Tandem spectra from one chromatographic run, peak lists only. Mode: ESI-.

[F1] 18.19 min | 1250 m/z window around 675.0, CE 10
113.0	649
119.1	163
131.0	160
169.0	606
175.0	611
181.0	214
183.0	999
184.0	154
219.0	195
243.0	257
249.0	530
297.2	664
311.2	445
317.0	358
325.2	518
339.2	308
353.2	152
369.0	996
384.9	151
409.3	457
413.0	311
481.0	148

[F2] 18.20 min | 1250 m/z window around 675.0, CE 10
113.0	636
119.1	165
131.0	151
169.0	594
175.0	614
181.0	222
183.0	999
184.0	151
219.0	209
243.0	267
249.0	522
297.2	705
298.2	140
311.2	455
317.0	346
325.2	516
339.2	302
353.2	150
369.0	973
384.9	159
409.3	374
413.0	319

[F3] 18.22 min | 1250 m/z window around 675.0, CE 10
113.0	610
119.1	160
131.0	145
169.0	572
175.0	580
181.0	216
183.0	999
184.0	150
219.0	201
243.0	264
249.0	517
297.2	706
298.2	140
311.2	454
317.0	341
325.2	501
339.2	297
369.0	954
384.9	152
409.3	324
413.0	312
481.0	144

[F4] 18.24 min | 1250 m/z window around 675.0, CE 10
113.0	618
119.1	168
131.0	149
169.0	551
175.0	568
181.0	206
183.0	999
184.0	141
219.0	187
243.0	262
249.0	507
297.2	720
298.2	145
311.2	439
317.0	327
325.2	490
339.2	294
369.0	926
384.9	155
409.3	287
413.0	287
481.0	139

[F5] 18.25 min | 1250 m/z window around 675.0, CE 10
113.0	575
119.1	164
131.0	141
169.0	553
175.0	569
181.0	194
183.0	999
184.0	148
219.0	181
243.0	250
249.0	486
297.2	728
298.2	149
311.2	440
317.0	327
325.2	490
339.2	282
369.0	929
378.9	135
384.9	148
409.3	252
413.0	289

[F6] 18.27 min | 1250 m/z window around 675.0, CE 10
113.0	609
119.1	162
131.0	144
169.0	547
175.0	579
181.0	207
183.0	999
184.0	144
219.0	185
243.0	244
249.0	484
297.2	764
298.2	151
310.9	131
311.2	424
317.0	323
325.2	489
339.2	290
369.0	901
384.9	143
409.3	213
413.0	277

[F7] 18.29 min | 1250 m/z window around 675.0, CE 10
113.0	579
119.1	167
131.0	150
169.0	545
175.0	565
181.0	209
183.0	999
184.0	142
219.0	191
243.0	247
249.0	476
297.2	793
298.2	155
311.2	423
317.0	321
325.2	492
339.2	286
369.0	881
378.9	130
384.9	139
409.3	203
413.0	279

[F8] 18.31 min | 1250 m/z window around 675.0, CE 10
113.0	563
119.1	168
131.0	136
169.0	530
175.0	530
181.0	191
183.0	999
184.0	153
219.0	177
243.0	244
249.0	478
297.2	785
298.2	152
311.2	406
317.0	305
325.2	470
339.2	280
369.0	859
378.9	125
384.9	129
409.3	174
413.0	258

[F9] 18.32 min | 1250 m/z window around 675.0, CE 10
113.0	559
119.1	158
131.0	140
169.0	539
175.0	537
181.0	191
183.0	999
184.0	147
219.0	185
243.0	240
249.0	463
297.2	770
298.2	155
311.2	397
317.0	311
325.2	453
339.2	270
369.0	843
384.9	136
409.3	162
413.0	237
481.0	126

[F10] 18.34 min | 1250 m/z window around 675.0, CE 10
113.0	561
119.1	168
131.0	138
169.0	530
175.0	515
181.0	189
183.0	999
184.0	149
219.0	173
243.0	238
249.0	459
297.2	802
298.2	162
311.2	413
317.0	323
325.2	453
339.2	267
369.0	837
378.9	123
384.9	139
409.3	144
413.0	233

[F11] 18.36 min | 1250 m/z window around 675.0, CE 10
113.0	543
119.1	163
131.0	135
169.0	515
175.0	532
181.0	190
183.0	999
184.0	143
219.0	174
243.0	234
249.0	433
297.2	810
298.2	163
304.9	125
311.2	378
317.0	304
325.2	443
339.2	273
369.0	824
384.9	135
409.3	134
413.0	222

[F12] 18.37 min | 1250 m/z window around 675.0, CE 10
113.0	550
119.1	161
131.0	128
169.0	477
175.0	499
181.0	178
183.0	999
184.0	150
219.0	169
243.0	220
249.0	441
297.2	797
298.2	160
304.9	121
311.2	385
317.0	299
325.2	417
339.2	266
369.0	773
378.9	122
384.9	139
413.0	221

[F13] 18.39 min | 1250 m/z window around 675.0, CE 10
113.0	539
119.1	160
131.0	139
169.0	481
175.0	516
181.0	187
183.0	999
184.0	145
219.0	156
243.0	234
249.0	433
297.2	826
298.2	170
304.9	121
311.2	370
317.0	293
325.2	425
339.2	253
369.0	773
378.9	120
384.9	128
413.0	237

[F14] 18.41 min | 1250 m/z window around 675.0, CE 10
113.0	535
119.1	163
131.0	125
169.0	460
175.0	499
181.0	177
183.0	999
184.0	147
219.0	155
243.0	223
249.0	439
297.2	834
298.2	168
304.9	117
310.9	117
311.2	389
317.0	296
325.2	416
339.2	255
369.0	741
384.9	131
413.0	212

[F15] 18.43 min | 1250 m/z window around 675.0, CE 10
99.9	120
113.0	525
119.1	175
131.0	132
169.0	451
175.0	504
181.0	179
183.0	999
184.0	145
219.0	151
243.0	227
249.0	441
297.2	866
298.2	173
311.2	385
317.0	280
325.2	426
339.2	250
369.0	739
378.9	115
384.9	127
413.0	217

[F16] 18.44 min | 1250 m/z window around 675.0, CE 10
113.0	513
119.1	167
131.0	116
169.0	433
175.0	487
181.0	172
183.0	999
184.0	142
219.0	154
243.0	213
249.0	437
297.2	841
298.2	163
304.9	116
310.9	114
311.2	377
317.0	285
325.2	408
339.2	250
369.0	722
384.9	123
413.0	213

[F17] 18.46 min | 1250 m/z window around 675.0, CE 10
113.0	519
119.1	164
131.0	130
169.0	429
175.0	490
181.0	181
183.0	999
184.0	138
219.0	153
243.0	219
249.0	429
297.2	868
298.2	170
304.9	121
310.9	115
311.2	379
317.0	278
325.2	413
339.2	253
369.0	712
384.9	130
413.0	225

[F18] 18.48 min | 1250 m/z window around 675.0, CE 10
113.0	509
119.1	170
131.0	123
169.0	443
175.0	508
181.0	176
183.0	999
184.0	137
219.0	144
243.0	218
249.0	424
297.2	892
298.2	169
304.9	119
311.2	370
317.0	283
325.2	406
339.2	245
369.0	703
378.9	115
384.9	130
413.0	218

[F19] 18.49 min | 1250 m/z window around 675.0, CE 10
113.0	492
119.1	165
131.0	125
169.0	423
175.0	472
181.0	169
183.0	999
184.0	145
219.0	135
243.0	208
249.0	408
297.2	846
298.2	167
304.9	114
311.2	365
317.0	276
325.2	399
339.2	237
369.0	703
378.9	110
384.9	117
413.0	213

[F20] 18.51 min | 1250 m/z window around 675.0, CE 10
99.9	117
113.0	498
119.1	169
131.0	130
169.0	431
175.0	492
181.0	174
183.0	999
184.0	150
219.0	149
243.0	222
249.0	418
297.2	912
298.2	179
304.9	116
311.2	380
317.0	278
325.2	409
339.2	249
369.0	722
384.9	124
413.0	229

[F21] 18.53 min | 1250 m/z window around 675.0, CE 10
99.9	112
113.0	511
119.1	166
131.0	120
169.0	431
175.0	477
181.0	170
183.0	999
184.0	137
219.0	148
243.0	213
249.0	406
297.2	882
298.2	175
304.9	111
311.2	350
317.0	272
325.2	393
339.2	245
369.0	725
384.9	121
413.0	227

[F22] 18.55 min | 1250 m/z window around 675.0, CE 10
113.0	485
119.1	159
131.0	120
169.0	401
175.0	473
181.0	174
183.0	999
184.0	144
219.0	143
243.0	207
249.0	402
297.2	881
298.2	172
304.9	112
311.2	363
317.0	272
325.2	386
339.2	241
369.0	669
378.9	111
384.9	121
413.0	220

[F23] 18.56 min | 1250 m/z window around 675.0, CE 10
99.9	112
113.0	483
119.1	163
131.0	125
169.0	408
175.0	483
181.0	166
183.0	999
184.0	146
219.0	138
243.0	207
249.0	406
297.2	887
298.2	177
304.9	110
311.2	350
317.0	260
325.2	393
339.2	231
369.0	663
384.9	119
413.0	204

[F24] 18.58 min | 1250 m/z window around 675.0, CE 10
99.9	110
113.0	488
119.1	175
131.0	122
169.0	400
175.0	462
181.0	167
183.0	999
184.0	142
219.0	135
243.0	209
249.0	392
297.2	879
298.2	173
311.2	362
317.0	275
325.2	378
339.2	230
369.0	656
378.9	107
384.9	121
413.0	194

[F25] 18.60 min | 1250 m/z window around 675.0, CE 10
113.0	496
119.1	167
131.0	116
169.0	402
175.0	469
181.0	170
183.0	999
184.0	143
219.0	139
243.0	213
249.0	414
297.2	904
298.2	177
304.9	112
311.2	356
317.0	274
325.2	389
339.2	239
369.0	660
378.9	110
384.9	116
413.0	206

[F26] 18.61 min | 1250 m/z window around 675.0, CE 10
99.9	108
113.0	488
119.1	172
131.0	119
169.0	407
175.0	461
181.0	157
183.0	999
184.0	136
219.0	142
243.0	213
249.0	411
297.2	903
298.2	180
304.9	115
311.2	362
317.0	265
325.2	389
339.2	236
369.0	656
384.9	119
413.0	200

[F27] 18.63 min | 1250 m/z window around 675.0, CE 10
113.0	491
119.1	171
131.0	128
169.0	421
175.0	474
181.0	176
183.0	999
184.0	146
219.0	144
243.0	208
249.0	400
297.2	902
298.2	176
304.9	112
311.2	355
317.0	266
325.2	396
339.2	242
369.0	695
378.9	112
384.9	121
413.0	199

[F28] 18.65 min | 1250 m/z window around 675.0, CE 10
113.0	481
119.1	166
131.0	122
169.0	417
175.0	482
181.0	167
183.0	999
184.0	147
219.0	138
243.0	209
249.0	407
297.2	888
298.2	175
304.9	115
310.9	111
311.2	358
317.0	266
325.2	384
339.2	233
369.0	660
384.9	119
413.0	203

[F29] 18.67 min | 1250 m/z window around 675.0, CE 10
99.9	111
113.0	484
119.1	164
131.0	128
169.0	410
175.0	480
181.0	170
183.0	999
184.0	137
219.0	142
243.0	214
249.0	399
297.2	910
298.2	178
304.9	111
311.2	365
317.0	269
325.2	392
339.2	236
369.0	658
384.9	117
413.0	199

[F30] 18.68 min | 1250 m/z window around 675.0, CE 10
99.9	110
113.0	469
119.1	161
131.0	113
169.0	400
175.0	458
181.0	169
183.0	999
184.0	133
219.0	133
243.0	202
249.0	401
297.2	890
298.2	181
304.9	111
311.2	352
317.0	267
325.2	387
339.2	232
369.0	629
384.9	117
413.0	177

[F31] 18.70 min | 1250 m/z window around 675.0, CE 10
99.9	109
113.0	494
119.1	167
131.0	118
169.0	390
175.0	473
181.0	175
183.0	999
184.0	138
219.0	132
243.0	199
249.0	408
297.2	890
298.2	181
304.9	117
311.2	352
317.0	270
325.2	376
339.2	234
369.0	625
384.9	120
413.0	184

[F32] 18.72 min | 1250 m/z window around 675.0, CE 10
113.0	479
119.1	173
131.0	121
169.0	388
175.0	474
181.0	165
183.0	999
184.0	136
219.0	128
243.0	207
249.0	389
297.2	874
298.2	167
304.9	110
311.2	364
317.0	267
325.2	384
339.2	230
369.0	624
378.9	110
384.9	114
413.0	181

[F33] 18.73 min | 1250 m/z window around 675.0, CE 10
113.0	482
119.1	169
131.0	121
169.0	383
175.0	462
181.0	163
183.0	999
184.0	140
219.0	130
243.0	213
249.0	404
297.2	898
298.2	183
304.9	119
310.9	109
311.2	359
317.0	266
325.2	384
339.2	228
369.0	610
384.9	125
413.0	180

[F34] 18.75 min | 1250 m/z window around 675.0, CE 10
113.0	487
119.1	166
131.0	115
169.0	384
175.0	470
181.0	170
183.0	999
184.0	141
219.0	120
243.0	204
249.0	406
297.2	896
298.2	180
304.9	115
310.9	105
311.2	362
317.0	267
325.2	378
339.2	234
369.0	606
384.9	121
413.0	180

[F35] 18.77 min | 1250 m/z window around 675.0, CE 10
99.9	114
113.0	485
119.1	168
131.0	117
169.0	385
175.0	474
181.0	166
183.0	999
184.0	140
219.0	128
243.0	208
249.0	390
297.2	900
298.2	179
304.9	119
311.2	369
317.0	276
325.2	388
339.2	232
369.0	632
384.9	113
413.0	181

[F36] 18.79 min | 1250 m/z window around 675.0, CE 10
99.9	113
113.0	487
119.1	165
131.0	121
169.0	369
175.0	477
181.0	167
183.0	999
184.0	137
219.0	129
243.0	202
249.0	393
297.2	878
298.2	176
304.9	110
311.2	358
317.0	265
325.2	380
339.2	226
369.0	581
384.9	119
413.0	182

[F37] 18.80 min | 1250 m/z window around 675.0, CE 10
113.0	499
119.1	169
131.0	127
169.0	396
175.0	480
181.0	171
183.0	999
184.0	138
219.0	132
243.0	204
249.0	402
297.2	910
298.2	175
304.9	122
311.2	380
317.0	262
325.2	385
339.2	229
369.0	621
378.9	113
384.9	118
413.0	187

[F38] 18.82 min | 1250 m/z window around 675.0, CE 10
113.0	471
119.1	170
131.0	116
169.0	375
175.0	477
181.0	165
183.0	999
184.0	139
219.0	130
243.0	204
249.0	395
297.2	887
298.2	179
304.9	113
311.2	356
317.0	267
325.2	369
339.2	228
369.0	599
378.9	112
384.9	117
413.0	176

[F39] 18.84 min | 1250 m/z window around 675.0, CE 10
99.9	113
113.0	482
119.1	165
131.0	123
169.0	389
175.0	486
181.0	172
183.0	999
184.0	142
219.0	131
243.0	207
249.0	410
297.2	888
298.2	174
304.9	120
311.2	377
317.0	266
325.2	392
339.2	237
369.0	597
384.9	118
413.0	188

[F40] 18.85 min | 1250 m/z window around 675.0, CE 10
113.0	475
119.1	172
131.0	125
169.0	388
175.0	483
181.0	165
183.0	999
184.0	134
219.0	129
243.0	213
249.0	396
297.2	876
298.2	178
304.9	119
311.2	362
317.0	251
325.2	389
339.2	232
369.0	612
378.9	110
384.9	115
413.0	183

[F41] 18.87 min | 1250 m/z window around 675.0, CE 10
99.9	115
113.0	475
119.1	175
131.0	124
169.0	380
175.0	481
181.0	167
183.0	999
184.0	139
219.0	125
243.0	213
249.0	375
297.2	871
298.2	185
304.9	124
311.2	376
317.0	250
325.2	394
339.2	233
369.0	628
384.9	118
413.0	177

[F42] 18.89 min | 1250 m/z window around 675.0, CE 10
113.0	452
119.1	160
131.0	131
169.0	380
175.0	500
181.0	158
183.0	999
184.0	142
219.0	129
243.0	209
249.0	370
297.2	895
298.2	169
304.9	137
310.9	116
311.2	372
317.0	244
325.2	392
339.2	239
369.0	623
378.9	110
413.0	185

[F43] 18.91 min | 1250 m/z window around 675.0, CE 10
99.9	108
113.0	448
119.1	171
131.0	138
169.0	378
175.0	513
181.0	159
183.0	999
184.0	143
219.0	137
243.0	217
249.0	372
297.2	886
298.2	172
304.9	142
311.2	376
317.0	250
325.2	390
339.2	235
369.0	616
378.9	106
413.0	191

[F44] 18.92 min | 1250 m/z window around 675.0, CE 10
113.0	428
119.1	163
131.0	136
169.0	383
175.0	531
181.0	142
183.0	999
184.0	137
219.0	134
243.0	212
249.0	346
297.2	841
298.2	167
304.9	158
310.9	106
311.2	370
317.0	219
325.2	388
339.2	237
369.0	607
378.9	105
413.0	187

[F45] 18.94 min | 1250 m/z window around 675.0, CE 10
113.0	424
119.1	167
131.0	154
169.0	387
175.0	569
181.0	145
183.0	999
184.0	137
219.0	134
243.0	221
249.0	323
297.2	846
298.2	166
304.9	189
310.9	110
311.2	374
317.0	213
325.2	386
339.2	239
369.0	613
378.9	103
413.0	176

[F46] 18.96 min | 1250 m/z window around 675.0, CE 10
113.0	415
119.1	176
131.0	168
147.0	112
169.0	400
175.0	639
181.0	132
183.0	999
184.0	139
219.0	131
243.0	238
249.0	311
297.2	869
298.2	173
304.9	221
311.2	392
317.0	198
325.2	410
339.2	242
369.0	632
378.9	116
413.0	182

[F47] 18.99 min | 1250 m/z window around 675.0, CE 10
113.0	379
119.1	163
131.0	212
147.0	135
169.0	393
175.0	766
183.0	999
184.0	137
219.0	138
243.0	262
249.0	278
297.2	897
298.2	180
304.9	324
310.9	132
311.2	400
317.0	170
325.2	427
339.2	257
369.0	639
378.9	126
413.0	184

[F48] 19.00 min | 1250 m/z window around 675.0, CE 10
113.0	352
119.1	168
131.0	222
147.0	146
169.0	375
175.0	799
183.0	999
184.0	142
219.0	127
243.0	259
249.0	247
297.2	824
298.2	168
304.9	362
310.9	131
311.2	379
317.0	154
325.2	404
339.2	251
369.0	583
378.9	123
413.0	165

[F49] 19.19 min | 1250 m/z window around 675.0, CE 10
113.0	124
119.1	103
131.0	317
147.0	193
159.0	72
169.0	210
175.0	999
183.0	610
184.0	90
219.0	71
243.0	162
288.9	93
297.2	468
298.2	93
304.9	695
310.9	70
311.2	249
325.2	259
339.2	152
369.0	287
372.9	66
434.9	210

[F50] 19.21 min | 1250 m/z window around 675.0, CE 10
113.0	110
119.1	102
131.0	328
147.0	204
159.0	69
169.0	206
175.0	999
183.0	582
184.0	85
219.0	64
243.0	132
288.9	91
297.2	457
298.2	89
304.9	719
310.9	60
311.2	249
325.2	244
339.2	142
369.0	267
434.9	220
564.8	70

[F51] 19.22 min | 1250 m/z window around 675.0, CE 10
87.0	65
113.0	99
119.1	97
131.0	338
147.0	202
159.0	60
169.0	190
175.0	999
183.0	595
184.0	91
219.0	66
243.0	123
288.9	84
297.2	455
298.2	92
304.9	742
311.2	244
325.2	253
339.2	139
369.0	254
434.9	244
564.8	80

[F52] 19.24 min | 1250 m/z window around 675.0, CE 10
87.0	64
113.0	82
119.1	89
131.0	338
147.0	206
169.0	191
175.0	999
183.0	570
184.0	84
219.0	61
243.0	100
288.9	77
297.2	443
298.2	89
304.9	737
311.2	245
325.2	238
339.2	131
369.0	239
427.1	60
434.9	249
564.8	84

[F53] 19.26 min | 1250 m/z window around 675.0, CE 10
87.0	68
99.9	62
113.0	74
119.1	93
131.0	350
147.0	215
169.0	197
175.0	999
183.0	576
184.0	91
219.0	60
243.0	87
288.9	74
297.2	445
298.2	87
304.9	740
311.2	251
325.2	243
339.2	126
369.0	240
434.9	251
564.8	92

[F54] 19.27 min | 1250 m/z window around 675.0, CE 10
87.0	71
99.9	70
113.0	74
119.1	95
131.0	367
147.0	225
169.0	214
175.0	999
183.0	601
184.0	107
219.0	63
243.0	74
297.2	478
298.2	95
304.9	736
311.2	269
325.2	254
339.2	131
369.0	261
427.1	62
434.9	249
564.8	87

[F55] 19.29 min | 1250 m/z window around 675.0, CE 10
87.0	74
99.9	102
113.0	77
119.1	110
131.0	386
147.0	240
169.0	252
175.0	999
183.0	672
184.0	121
219.0	77
243.0	67
278.9	68
297.2	538
298.2	106
304.9	714
311.2	305
325.2	281
339.2	141
369.0	311
434.9	239
564.8	78

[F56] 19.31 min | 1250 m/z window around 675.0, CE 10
87.0	84
99.9	149
113.0	94
119.1	126
131.0	395
147.0	255
169.0	315
175.0	999
183.0	773
184.0	169
219.0	100
297.2	619
298.2	117
304.9	668
311.2	362
312.2	74
325.2	318
326.2	73
339.2	152
369.0	390
427.1	73
434.9	205

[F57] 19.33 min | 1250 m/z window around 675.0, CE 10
87.0	93
97.0	86
99.9	243
113.0	119
119.1	159
131.0	409
147.0	292
169.0	415
175.0	999
183.0	964
184.0	233
219.0	142
297.2	755
298.2	157
304.9	610
311.2	436
312.2	96
325.2	392
326.2	87
339.2	187
369.0	494
434.9	184

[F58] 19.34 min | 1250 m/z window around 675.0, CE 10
99.9	319
113.0	112
116.9	104
119.1	157
131.0	362
139.0	120
147.0	260
169.0	480
175.0	830
183.0	999
184.0	277
219.0	140
248.1	95
297.2	796
298.2	162
304.9	481
311.2	461
325.2	393
339.2	178
369.0	557
434.9	119
519.2	123

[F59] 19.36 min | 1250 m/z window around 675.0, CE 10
99.9	398
100.9	105
116.9	139
118.9	127
119.1	160
131.0	293
139.0	144
147.0	239
169.0	509
175.0	676
183.0	999
184.0	328
219.0	147
248.1	133
297.2	802
298.2	146
304.9	349
311.2	464
325.2	393
339.2	178
369.0	604
519.2	162

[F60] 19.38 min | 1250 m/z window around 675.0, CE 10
99.9	531
116.9	168
118.9	152
119.1	158
131.0	270
139.0	186
147.0	229
169.0	531
175.0	577
183.0	999
184.0	381
219.0	158
248.1	172
297.2	754
298.2	148
304.9	254
311.2	457
325.2	384
339.2	163
369.0	594
519.2	207
530.0	150

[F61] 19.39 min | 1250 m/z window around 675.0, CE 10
99.9	633
116.9	214
118.9	191
119.1	162
131.0	230
134.1	173
139.0	233
147.0	239
169.0	529
175.0	492
183.0	999
184.0	419
219.0	156
248.1	199
280.9	178
297.2	742
304.9	208
311.2	445
325.2	340
369.0	634
519.2	248
530.0	402

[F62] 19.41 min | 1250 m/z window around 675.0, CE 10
99.9	829
100.9	186
116.9	294
118.9	245
131.0	232
134.1	326
139.0	293
147.0	270
169.0	614
175.0	490
183.0	999
184.0	455
219.0	173
248.1	263
280.9	339
297.2	782
304.9	168
311.2	468
325.2	358
369.0	686
519.2	304
530.0	923

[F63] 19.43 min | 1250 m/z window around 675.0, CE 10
99.9	634
100.9	130
116.9	215
118.9	180
131.0	137
134.1	325
139.0	212
147.0	180
169.0	379
175.0	281
183.0	632
184.0	326
248.1	174
280.9	342
297.2	504
311.2	289
325.2	219
369.0	459
519.2	213
530.0	999
531.0	142
551.9	135

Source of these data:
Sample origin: Homo sapiens
Acquired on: Waters Xevo-G2-S
Study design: T cells from a healthy donor were either left untransduced or transduced with a PTPRD-based CAR, then expanded for 9 days. Intracellular metabolites were profiled by untargeted LC-MS to compare the metabolism of CAR T-cells with untransduced T-cells.
Material: T cells
Extract: 80% methanol
Medium: TexMACS with IL-7, IL-15 and 3% human serum
Clinical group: healthy donor
Genotype: untransduced (no CAR)
Title: Metabolomic analysis of CAR T-cells and untransduced T-cells from healthy donor
